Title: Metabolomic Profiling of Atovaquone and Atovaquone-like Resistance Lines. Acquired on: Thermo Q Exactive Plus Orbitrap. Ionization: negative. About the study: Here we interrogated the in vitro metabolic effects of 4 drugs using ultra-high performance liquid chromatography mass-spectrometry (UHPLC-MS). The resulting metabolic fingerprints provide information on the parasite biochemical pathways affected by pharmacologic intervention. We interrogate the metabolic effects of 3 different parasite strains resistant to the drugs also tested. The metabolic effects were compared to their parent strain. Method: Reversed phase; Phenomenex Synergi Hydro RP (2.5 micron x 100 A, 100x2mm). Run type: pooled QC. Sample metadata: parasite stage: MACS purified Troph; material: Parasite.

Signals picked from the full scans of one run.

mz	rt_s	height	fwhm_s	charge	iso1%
274.203	614	2.6e5	32	-	-
429.370	614	1.2e5	26	1	27
310.169	615	3.5e5	33	1	13
117.929	617	5.9e5	59	-	-
276.199	617	3.8e5	29	-	-
305.023	617	2.9e5	47	1	9
181.010	617	2.3e5	48	-	-
116.973	617	2.3e5	48	-	-
378.188	617	2.3e5	29	1	17
306.229	617	1.9e5	30	-	-
267.046	617	1.6e5	51	-	-
118.927	617	1.5e5	60	-	-
282.169	617	1.5e5	36	-	-
230.869	617	1.3e5	39	-	-
256.996	617	1.1e5	56	-	-
113.926	617	1.0e5	71	-	-
454.174	617	9.5e4	35	-	-
291.008	617	9.1e4	46	-	-
451.352	617	8.7e4	27	-	-
155.033	617	8.6e4	48	-	-
209.005	617	2.1e5	49	-	-
275.203	617	8.6e4	32	-	-
171.028	618	3.3e5	56	1	6
189.008	618	2.1e5	64	-	-
272.140	618	1.1e5	32	-	-
224.023	618	8.8e4	49	1	23
369.022	621	4.7e5	4	1	11
216.854	621	1.3e5	42	-	-
384.033	621	1.3e5	4	-	-
710.099	621	1.1e5	4	-	-
695.088	622	2.1e5	4	1	20
445.017	622	1.3e5	5	-	-
445.008	622	8.7e4	5	-	-
348.038	623	1.1e5	5	-	-
375.189	623	1.2e5	5	-	-
665.106	624	3.5e5	4	1	19
505.167	624	2.3e5	6	1	22
289.214	624	2.3e5	16	1	15
285.255	624	1.5e5	5	-	-
337.045	624	1.2e5	4	-	-
540.206	624	5.3e5	5	1	21
210.150	624	5.3e5	5	1	13
259.130	624	4.4e5	5	1	12
171.066	624	3.9e5	6	1	9
229.012	624	3.0e5	5	-	-
513.211	624	2.2e5	5	1	27
415.035	624	1.4e5	5	-	-
360.964	624	1.0e5	4	-	-
166.975	624	9.6e4	5	-	-
359.292	624	9.5e4	5	-	-
584.233	624	9.0e4	5	-	-
237.092	625	5.2e5	5	1	8
199.001	625	3.9e5	5	-	-
635.124	625	3.8e5	4	1	16
145.051	625	3.6e5	5	1	7
343.041	625	3.0e5	5	1	11
230.022	625	2.8e5	5	-	-
127.040	625	2.8e5	5	-	-
206.119	625	2.3e5	7	1	13
199.059	625	1.9e5	6	-	-
801.251	625	1.8e5	4	1	40
136.077	625	1.7e5	5	-	-
158.527	625	1.6e5	5	-	-
579.104	625	1.3e5	4	-	-
341.318	625	1.2e5	5	-	-
341.026	625	1.1e5	5	-	-
657.105	625	1.0e5	4	-	-
155.463	625	1.0e5	5	-	-
384.149	626	1.5e5	8	1	15
336.032	626	1.0e5	4	-	-
131.944	626	2.4e5	71	-	-
275.045	626	1.4e5	8	-	-
354.138	626	9.7e4	22	-	-
419.028	626	9.0e4	5	-	-
261.030	627	5.1e5	13	-	-
415.026	627	3.5e5	6	1	12
201.026	627	3.5e5	18	1	12
159.939	627	3.3e5	68	-	-
235.979	627	2.6e5	15	-	-
218.981	627	1.2e5	14	-	-
237.020	627	9.8e4	5	-	-
581.152	627	9.4e4	5	1	19
254.959	627	2.0e5	17	-	-
318.975	627	1.9e5	16	-	-
263.007	627	1.2e5	12	-	-
220.996	628	2.8e5	15	1	7
392.966	628	2.2e5	9	1	10
327.038	628	9.0e4	21	-	-
374.993	629	5.9e5	9	1	11
220.960	629	2.6e5	15	-	-
158.939	629	2.3e5	25	-	-
247.014	629	1.7e5	12	-	-
360.977	629	1.3e5	9	-	-
456.996	629	1.3e5	10	-	-
222.956	629	9.9e4	13	-	-
366.994	629	9.7e4	19	-	-
231.979	629	8.9e4	23	-	-
238.913	629	8.6e4	13	-	-
316.979	629	4.9e5	18	1	9
284.991	629	4.3e5	17	-	-
343.033	629	1.5e5	12	-	-
188.972	629	1.0e5	14	-	-
210.932	630	1.2e5	13	-	-
174.955	630	8.7e4	14	-	-
192.959	631	2.5e5	17	-	-
398.982	631	1.0e5	20	-	-
381.010	631	3.3e5	20	-	-
302.964	631	1.4e5	15	-	-
161.936	632	1.4e5	67	1	12
232.975	634	1.1e5	55	-	-
372.171	636	3.4e5	17	-	-
485.135	637	1.3e5	7	1	19
390.144	637	1.1e5	17	-	-
204.943	638	1.6e5	46	-	-
454.174	638	8.6e4	15	1	22
352.065	639	1.1e5	7	-	-
423.153	645	2.8e5	6	1	18
214.988	649	3.6e5	7	1	6
221.004	649	3.5e5	8	1	6
243.049	649	1.9e5	7	1	9
174.978	649	1.7e5	8	-	-
296.991	649	1.4e5	7	-	-
275.009	649	1.3e5	7	-	-
139.001	649	1.2e5	7	-	-
232.960	649	1.1e5	6	-	-
134.895	649	9.9e4	28	-	-
185.007	650	2.0e5	8	1	5
216.945	650	1.9e5	6	-	-
279.010	650	9.2e4	5	-	-
332.147	651	3.4e5	7	1	12
352.065	651	2.9e5	7	1	10
354.190	652	9.9e4	9	1	19
117.055	652	4.4e5	9	-	-
646.108	652	1.1e5	7	1	29
350.103	652	8.6e4	7	-	-
431.251	653	9.5e4	8	1	20
348.087	658	2.0e5	7	1	13
394.123	658	1.5e5	7	1	23
282.169	660	1.6e5	29	-	-
195.033	662	3.8e5	7	1	7
161.936	662	1.0e5	41	-	-
272.140	663	9.4e4	30	-	-
116.921	663	1.7e5	60	-	-
376.119	663	1.3e5	7	1	17
330.167	663	1.2e5	7	1	18
451.352	664	1.0e5	23	1	33
213.038	665	1.2e5	21	-	-
276.199	666	5.3e5	30	1	13
275.203	667	1.2e5	28	-	-
428.059	668	2.9e5	7	1	11
216.188	668	9.4e4	34	-	-
277.086	669	1.3e5	7	-	-
211.059	669	1.3e5	7	-	-
204.028	669	1.3e5	6	-	-
310.169	670	3.0e5	32	-	-
429.370	670	1.8e5	21	-	-
373.308	671	4.4e5	56	1	23
274.203	671	2.5e5	36	1	13
306.229	671	1.6e5	30	-	-
141.056	671	1.8e5	26	-	-
170.082	671	1.2e5	135	-	-
279.099	672	1.4e5	6	-	-
127.040	672	1.1e5	14	-	-
211.038	673	1.4e5	7	-	-
143.035	675	1.5e5	10	-	-
241.070	675	1.4e5	6	1	12
378.188	676	1.5e5	39	1	20
218.103	676	3.2e5	8	1	10
219.087	678	1.7e5	29	-	-
324.216	680	1.2e5	25	-	-
191.073	680	9.8e4	54	-	-
219.087	681	1.9e5	5	1	11
116.035	681	1.6e5	33	-	-
368.154	682	1.6e5	53	-	-
155.033	683	2.8e5	39	-	-
327.038	684	3.4e5	36	1	10
345.276	684	1.5e5	61	-	-
231.019	684	1.2e5	39	-	-
321.232	684	1.1e5	55	1	24
361.046	685	2.0e5	6	1	13
219.087	685	1.8e5	2	-	-
116.973	685	1.3e5	55	-	-
333.055	687	9.9e4	34	-	-
355.069	689	1.6e5	30	-	-
234.106	689	9.8e4	44	-	-
261.134	690	1.4e5	32	-	-
151.061	691	3.4e5	9	-	-
219.087	692	1.6e5	5	-	-
262.130	692	1.6e5	43	-	-
211.056	692	8.6e4	43	-	-
209.059	692	2.5e5	47	-	-
251.051	695	4.9e5	34	-	-
213.075	695	1.3e5	32	-	-
265.032	695	1.2e5	7	-	-
216.161	696	2.1e5	31	-	-
510.218	696	2.0e5	8	1	22
219.087	696	1.6e5	12	-	-
232.119	697	2.4e5	57	-	-
244.192	697	8.6e4	34	-	-
275.089	698	3.3e5	7	1	12
151.061	699	3.3e5	23	-	-
189.077	700	1.3e5	17	-	-
246.038	700	1.2e5	35	-	-
279.083	701	2.0e5	31	-	-
291.039	701	1.4e5	30	1	14
283.055	702	1.6e5	7	-	-
273.066	703	3.8e5	31	-	-
230.176	703	2.4e5	33	1	15
359.158	703	2.1e5	7	1	15
222.090	703	9.3e4	32	-	-
141.056	703	4.3e5	32	-	-
173.082	703	3.8e5	41	1	9
289.214	703	1.6e5	42	1	16
265.003	703	1.5e5	38	-	-
177.077	703	1.4e5	29	-	-
174.114	703	1.2e5	57	-	-
205.072	703	9.1e4	53	-	-
368.108	704	1.2e5	7	1	16
180.067	704	9.1e4	7	-	-
260.150	704	1.3e5	29	-	-
263.007	705	3.9e5	37	-	-
114.093	705	3.2e5	27	-	-
170.052	705	3.2e5	32	-	-
196.092	705	2.6e5	38	1	8
211.059	705	1.2e5	15	-	-
161.046	705	9.3e4	7	-	-
352.159	706	3.7e5	32	1	15
183.027	706	3.4e5	15	-	-
229.192	706	1.2e5	30	-	-
246.135	707	2.1e5	35	-	-
269.039	707	1.2e5	4	-	-
229.046	707	8.9e4	7	-	-
138.020	707	2.8e5	6	1	7
131.071	707	2.4e5	18	-	-
389.168	707	2.4e5	7	1	18
219.087	707	1.0e5	4	-	-
286.239	707	8.9e4	10	-	-
161.046	709	2.4e5	4	-	-
224.127	709	1.0e5	19	-	-
204.121	709	9.6e4	21	-	-
228.197	709	8.8e4	21	-	-
275.961	709	2.8e5	2	-	-
232.995	709	2.0e5	5	-	-
395.043	709	1.9e5	6	-	-
304.079	709	1.4e5	6	-	-
299.050	709	1.2e5	5	-	-
355.007	709	1.1e5	4	-	-
175.061	710	1.4e5	4	1	15
243.023	710	1.2e5	18	-	-
333.026	710	1.1e5	15	-	-
174.993	710	1.0e5	8	-	-
301.065	710	8.7e4	4	-	-
285.070	711	2.8e5	15	1	13
162.931	711	2.3e5	8	-	-
204.942	711	1.8e5	15	-	-
258.042	711	1.7e5	16	-	-
747.131	711	1.2e5	10	1	29
175.077	711	1.2e5	3	-	-
175.011	712	2.9e5	3	-	-
276.960	712	1.5e5	10	-	-
175.065	712	1.1e5	2	-	-
586.310	712	9.8e4	12	1	29
763.096	712	9.2e4	9	1	21
565.070	712	1.8e5	10	1	22
318.094	712	1.7e5	8	1	17
134.895	712	1.4e5	6	-	-
449.048	712	1.1e5	12	-	-
549.105	713	6.2e5	9	1	20
272.967	713	3.4e5	9	1	6
273.013	713	2.5e5	11	-	-
571.087	713	2.4e5	12	-	-
725.149	713	2.3e5	8	1	24
451.132	713	1.9e5	6	1	18
201.032	713	1.5e5	9	-	-
203.946	713	9.3e4	15	-	-
157.025	713	5.6e5	9	1	7
352.077	713	3.5e5	7	-	-
127.465	713	2.1e5	7	-	-
527.123	713	2.0e5	6	1	16
741.113	713	1.6e5	7	1	33
650.280	713	1.5e5	6	-	-
363.035	713	1.4e5	9	-	-
133.027	713	1.2e5	9	-	-
174.707	714	1.1e5	6	-	-
175.012	715	5.0e5	2	1	6
175.061	715	3.2e5	3	1	8
174.988	715	8.6e4	6	-	-
474.236	716	3.6e5	8	1	22
508.190	716	1.9e5	6	1	24
174.994	716	1.7e5	8	-	-
134.895	716	1.4e5	5	-	-
175.008	716	1.2e5	9	-	-
132.015	716	1.1e5	5	-	-
175.068	716	8.9e4	6	-	-
175.015	716	1.5e5	4	-	-
132.045	716	9.4e4	3	-	-
275.963	717	4.9e5	9	-	-
175.013	717	4.4e5	5	1	7
389.027	717	1.7e5	13	-	-
175.066	717	1.3e5	8	-	-
360.141	718	2.1e5	7	1	15
356.104	718	1.5e5	7	-	-
154.012	718	1.2e5	8	-	-
301.036	718	9.4e4	16	-	-
197.018	718	3.5e5	16	1	7
201.026	719	2.6e5	2	-	-
299.050	720	1.1e5	8	-	-
309.058	720	1.0e5	13	-	-
279.021	721	3.3e5	11	1	8
152.072	721	2.9e5	7	1	9
232.995	721	1.7e5	11	-	-
355.007	721	1.0e5	11	-	-
204.121	721	9.7e4	11	-	-
228.088	721	8.6e4	5	-	-
151.061	721	3.3e5	21	-	-
187.061	721	1.3e5	12	-	-
224.127	721	1.1e5	13	-	-
159.030	721	1.0e5	12	-	-
294.995	721	9.2e4	10	-	-
291.039	722	1.0e5	14	-	-
213.075	723	9.4e4	5	-	-
185.082	724	1.6e5	10	-	-
243.062	724	1.4e5	8	-	-
197.080	724	6.6e5	12	1	9
114.092	724	4.1e5	15	1	7
273.066	724	2.6e5	11	1	13
155.002	724	2.6e5	52	-	-
155.033	724	2.3e5	12	-	-
183.027	724	2.2e5	10	-	-
289.213	724	1.9e5	47	-	-
229.192	724	1.4e5	16	-	-
178.973	724	1.4e5	10	-	-
283.055	724	1.0e5	6	-	-
204.124	725	2.7e5	51	1	11
598.212	725	1.1e5	8	1	27
352.159	726	2.3e5	8	1	13
327.038	726	1.9e5	9	1	13
279.083	726	1.2e5	10	-	-
262.166	726	9.7e4	14	-	-
310.169	726	8.8e4	10	-	-
373.307	726	4.5e5	11	-	-
127.001	726	4.5e5	12	-	-
245.114	726	3.7e5	7	1	11
261.055	726	1.6e5	7	-	-
233.047	727	2.5e5	7	-	-
358.126	727	1.4e5	11	-	-
132.998	727	1.0e5	4	-	-
305.023	727	8.5e4	8	-	-
229.047	728	4.0e5	6	1	8
269.039	728	3.8e5	6	1	10
374.311	728	9.2e4	11	-	-
159.011	729	4.4e5	15	1	5
158.014	729	1.1e5	15	-	-
132.998	730	2.7e5	2	-	-
331.040	730	1.5e5	7	-	-
230.982	731	4.7e5	11	-	-
245.947	731	4.6e5	11	1	9
243.049	731	2.8e5	10	-	-
190.973	731	1.5e5	10	-	-
444.210	731	1.5e5	7	1	29
274.025	732	6.3e5	6	-	-
161.006	732	4.4e5	12	1	4
267.036	732	3.0e5	6	1	10
154.996	732	1.7e5	5	-	-
201.002	732	1.4e5	9	-	-
160.010	732	1.1e5	12	-	-
319.947	732	1.0e5	6	-	-
181.013	732	4.6e5	9	1	5
180.016	732	1.3e5	10	-	-
232.940	733	3.5e5	9	-	-
259.043	733	1.7e5	9	-	-
311.000	733	1.2e5	6	-	-
304.983	733	8.8e4	5	-	-
360.072	733	8.7e4	8	-	-
312.986	733	1.0e5	13	-	-
201.957	733	9.4e4	13	-	-
338.050	733	9.2e4	5	-	-
133.028	733	9.1e4	11	-	-
236.999	734	4.3e5	11	1	8
123.033	734	1.3e5	6	-	-
182.046	735	6.1e5	6	1	8
264.049	736	2.3e5	6	-	-
417.199	736	2.2e5	7	1	20
161.082	736	1.5e5	17	-	-
129.020	736	1.4e5	8	-	-
203.018	737	9.2e4	17	-	-
167.033	739	1.7e5	8	-	-
160.936	740	1.9e5	10	-	-
310.169	740	1.2e5	19	-	-
213.075	740	1.0e5	4	-	-
152.072	740	1.9e5	7	-	-
303.229	740	1.5e5	19	-	-
653.331	740	8.8e4	9	1	44
610.271	741	1.5e5	8	1	27
171.028	742	1.8e5	33	-	-
286.141	742	1.6e5	5	-	-
243.208	742	1.0e5	17	-	-
116.973	742	8.9e4	32	-	-
372.171	743	9.3e4	22	-	-
185.043	744	6.2e5	32	1	6
